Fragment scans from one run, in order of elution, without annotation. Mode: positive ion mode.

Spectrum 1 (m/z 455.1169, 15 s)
strong (>30%): 112.896 114.893 455.114
medium (5-30%): 276.964 277.089
weak (<5%): 381.081

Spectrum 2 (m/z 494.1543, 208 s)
strong (>30%): 335.111
medium (5-30%): 177.056 151.076 145.051 127.040 219.018 185.044 336.116
weak (<5%): 237.025 257.079

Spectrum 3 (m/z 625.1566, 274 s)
strong (>30%): 622.029
medium (5-30%): 623.032 540.007 287.055
weak (<5%): 477.989 558.017 475.994 455.988 393.970

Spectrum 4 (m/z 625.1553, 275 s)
strong (>30%): 622.029
medium (5-30%): 623.031 540.005
weak (<5%): 477.988 558.015 287.055 475.993 393.971 455.987

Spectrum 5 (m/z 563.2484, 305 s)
strong (>30%): 297.184 203.105
medium (5-30%): 298.188 213.127 269.190 315.195 255.133 227.145 163.038 271.170

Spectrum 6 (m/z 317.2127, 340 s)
strong (>30%): 149.059 105.034 315.088
medium (5-30%): 300.064 150.062 272.072
weak (<5%): 106.035 168.007

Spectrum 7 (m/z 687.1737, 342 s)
strong (>30%): 373.091 507.132
medium (5-30%): 374.095 375.109 163.038 508.129 359.076 479.134 525.137 359.108

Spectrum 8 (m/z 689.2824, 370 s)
strong (>30%): 689.282
medium (5-30%): 674.261
weak (<5%): 658.255 675.257 506.143

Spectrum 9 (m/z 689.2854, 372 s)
strong (>30%): 689.281
medium (5-30%): 658.258 659.269 671.276 657.258 660.272
weak (<5%): 672.260 557.211 674.276 673.267

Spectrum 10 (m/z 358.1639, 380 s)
strong (>30%): 156.036 149.012 311.064 131.002
medium (5-30%): 335.188 167.023 147.031 358.162 158.995 277.138

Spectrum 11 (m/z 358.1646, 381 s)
strong (>30%): 156.036 149.012 131.002
medium (5-30%): 167.024 311.064 147.033 335.186 191.024 177.008 158.997

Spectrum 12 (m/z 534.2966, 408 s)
strong (>30%): 277.138 156.036 261.222
medium (5-30%): 534.298 335.261 293.057 121.103 185.039 131.088 243.209

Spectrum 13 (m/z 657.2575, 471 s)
strong (>30%): 597.235 598.237 569.241
medium (5-30%): 599.234 657.259 570.244 600.235 630.259 571.237
weak (<5%): 495.163

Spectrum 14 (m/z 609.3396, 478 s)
strong (>30%): 609.337
weak (<5%): 607.260 549.247 591.255 337.104 519.244

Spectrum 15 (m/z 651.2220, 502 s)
strong (>30%): 337.106 605.238
medium (5-30%): 545.217 338.114 573.206 606.247 220.212 546.220 535.230 563.227

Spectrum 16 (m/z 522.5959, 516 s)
strong (>30%): 522.597
weak (<5%): 163.041

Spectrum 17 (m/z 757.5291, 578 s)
strong (>30%): 184.074
medium (5-30%): 754.546 755.543 629.548
weak (<5%): 185.074 755.455 575.510 630.552 335.255 261.224

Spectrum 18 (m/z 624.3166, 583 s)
strong (>30%): 621.308 622.311
medium (5-30%): 622.029 561.287 562.290
weak (<5%): 593.277 461.233 540.007

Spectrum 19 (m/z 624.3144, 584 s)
strong (>30%): 621.308 622.029 622.311
medium (5-30%): 561.287 562.290 540.006
weak (<5%): 593.276 477.988 558.017 461.234

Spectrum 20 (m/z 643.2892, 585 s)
strong (>30%): 643.290
medium (5-30%): 640.405 640.909 641.405
weak (<5%): 519.402

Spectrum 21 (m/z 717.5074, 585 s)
strong (>30%): 575.504 576.504
medium (5-30%): 577.511 595.477 148.995 596.470 505.332 389.246 447.295 313.259

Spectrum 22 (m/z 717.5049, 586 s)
strong (>30%): 575.502 576.509
medium (5-30%): 577.517 239.238 595.477 597.486 313.276 591.533 148.997 175.130

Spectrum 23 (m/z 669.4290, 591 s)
strong (>30%): 669.429
medium (5-30%): 667.389 575.507 646.425 573.495
weak (<5%): 313.270

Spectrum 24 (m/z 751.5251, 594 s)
strong (>30%): 148.998 751.524 184.074 625.516 579.533
medium (5-30%): 626.517 605.547 580.534 748.493 603.535

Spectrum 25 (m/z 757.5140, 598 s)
strong (>30%): 184.073 757.517
medium (5-30%): 629.553 755.450 630.547 575.496 337.168
weak (<5%): 631.562 576.503 339.159

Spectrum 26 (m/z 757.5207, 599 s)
strong (>30%): 184.073 757.516
medium (5-30%): 755.449 629.559 575.500 337.163
weak (<5%): 630.528 628.538 630.446 679.458

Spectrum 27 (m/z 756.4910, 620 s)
strong (>30%): 756.491
medium (5-30%): 184.072 753.539 629.548 148.996 575.503 627.535 733.487 754.542 337.166

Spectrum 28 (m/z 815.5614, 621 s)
strong (>30%): 815.561 337.103
medium (5-30%): 184.073 338.109 631.568
weak (<5%): 447.293 186.124 621.424 233.175 563.379

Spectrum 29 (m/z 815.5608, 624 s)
strong (>30%): 815.561 184.073
medium (5-30%): 631.565
weak (<5%): 337.107 117.095 576.506 447.295 505.335 679.468 795.551

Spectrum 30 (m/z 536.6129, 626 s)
strong (>30%): 536.614
medium (5-30%): 282.281 381.798 426.799 145.104 209.131 444.379 336.805 489.814
weak (<5%): 299.307

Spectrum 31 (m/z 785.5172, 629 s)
strong (>30%): 785.513
medium (5-30%): 184.073 603.537
weak (<5%): 87.043 417.247 591.364 649.427 99.080 475.287 337.106

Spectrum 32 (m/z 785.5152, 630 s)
strong (>30%): 785.512
medium (5-30%): 184.074 603.532
weak (<5%): 87.044 763.013 475.288 762.515 649.419 533.323 659.595

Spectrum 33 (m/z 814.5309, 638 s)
strong (>30%): 814.535
medium (5-30%): 184.071 533.326 475.289 417.245 591.368
weak (<5%): 649.409 337.102 707.460 792.036

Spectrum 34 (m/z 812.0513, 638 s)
strong (>30%): 184.075 475.289 417.244 87.044 157.120 533.338 200.118 591.372 99.083 203.130

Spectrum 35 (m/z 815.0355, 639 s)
strong (>30%): 815.036
medium (5-30%): 184.074 475.284 791.536
weak (<5%): 649.416 707.451 533.326 417.248 87.045 591.375

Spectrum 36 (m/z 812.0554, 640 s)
strong (>30%): 184.074 475.292 533.327 791.512 791.548 417.245 649.413 591.367 258.164
medium (5-30%): 707.456

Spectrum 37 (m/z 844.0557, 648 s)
strong (>30%): 844.057
medium (5-30%): 591.366 841.087
weak (<5%): 533.331 649.411 475.286 534.341 87.044 707.453 157.123

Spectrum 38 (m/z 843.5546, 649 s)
strong (>30%): 843.556
medium (5-30%): 533.329 475.287
weak (<5%): 417.245 87.045 707.453 821.052 591.361 765.497 649.422

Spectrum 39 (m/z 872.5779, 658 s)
strong (>30%): 872.578
medium (5-30%): 533.336 591.374
weak (<5%): 417.248 475.287 707.450 200.123 823.539 87.045 765.493

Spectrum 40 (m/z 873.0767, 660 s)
strong (>30%): 873.077
weak (<5%): 649.411 591.365 475.289 418.251 707.462 533.328 765.493 417.246 258.164

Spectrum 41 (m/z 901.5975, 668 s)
strong (>30%): 901.600
medium (5-30%): 707.452
weak (<5%): 649.414 533.326 591.371 200.125 899.111 823.536 475.280 417.251

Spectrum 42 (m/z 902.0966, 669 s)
strong (>30%): 902.098
medium (5-30%): 475.293
weak (<5%): 417.248 881.576 707.457 649.421 765.499 899.121 533.332 899.606

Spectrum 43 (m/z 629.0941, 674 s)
strong (>30%): 629.092
weak (<5%): 496.835

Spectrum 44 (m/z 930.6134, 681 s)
strong (>30%): 930.617
medium (5-30%): 533.336 765.497 417.247
weak (<5%): 475.288 591.375 649.424 928.642 117.091 824.545

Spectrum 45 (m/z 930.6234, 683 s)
strong (>30%): 930.618
medium (5-30%): 928.639
weak (<5%): 475.289 200.124 928.138 881.580 649.410 707.467 708.453 591.387

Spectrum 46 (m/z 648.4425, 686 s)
strong (>30%): 337.105 648.440
medium (5-30%): 338.117
weak (<5%): 563.374 429.768

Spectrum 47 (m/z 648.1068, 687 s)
strong (>30%): 337.105 648.102
medium (5-30%): 338.107
weak (<5%): 447.296 380.242 409.264 438.287

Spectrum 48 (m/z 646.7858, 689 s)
strong (>30%): 337.104
medium (5-30%): 621.409 525.862 632.083 632.415 389.254 452.291 338.096 467.316

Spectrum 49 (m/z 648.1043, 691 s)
strong (>30%): 648.102 337.105
medium (5-30%): 338.110 632.084 475.284
weak (<5%): 632.416 533.330 505.327 447.298 417.244

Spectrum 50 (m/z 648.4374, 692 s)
strong (>30%): 648.439 337.105
medium (5-30%): 338.107 632.087 447.296
weak (<5%): 409.267 505.334 633.089 389.246 632.427

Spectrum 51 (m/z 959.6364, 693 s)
strong (>30%): 959.635
medium (5-30%): 200.120 87.045
weak (<5%): 591.370 99.083 417.240 475.277 765.493 101.099 649.419

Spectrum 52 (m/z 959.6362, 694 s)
strong (>30%): 959.637
medium (5-30%): 157.124 957.160 707.457
weak (<5%): 707.427 823.532 649.408 258.165 957.660 417.249

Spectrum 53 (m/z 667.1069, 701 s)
strong (>30%): 667.109
medium (5-30%): 651.424

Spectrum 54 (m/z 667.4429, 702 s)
strong (>30%): 667.448
weak (<5%): 652.112 115.081 651.436 409.269 452.282

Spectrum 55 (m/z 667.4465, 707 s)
strong (>30%): 667.448
weak (<5%): 651.780 409.269 475.288 533.332 539.354 597.397 467.311 423.771 651.427

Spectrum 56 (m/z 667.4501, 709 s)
strong (>30%): 667.450
medium (5-30%): 496.263
weak (<5%): 495.265 608.387 552.323 409.266 505.336 664.464 496.321 475.287

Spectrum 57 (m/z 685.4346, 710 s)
strong (>30%): 685.436
weak (<5%): 553.337

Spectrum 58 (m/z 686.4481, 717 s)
strong (>30%): 686.449
medium (5-30%): 671.128 452.286
weak (<5%): 671.456 670.785 559.518 534.340 417.261 510.320

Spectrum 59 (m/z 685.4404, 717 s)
strong (>30%): 685.438
medium (5-30%): 671.118 481.311 683.439 667.790 87.045 649.410
weak (<5%): 683.353

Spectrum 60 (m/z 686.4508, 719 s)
strong (>30%): 686.449
medium (5-30%): 671.121 670.787 423.260
weak (<5%): 475.287 671.454 394.242 559.523 417.245 568.872

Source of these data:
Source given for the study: food metagenome
Acquired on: maXis
Extract: ethanol-water
Method: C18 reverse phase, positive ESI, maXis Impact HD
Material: food
Data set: GFOP - Food - Plate1-26;28
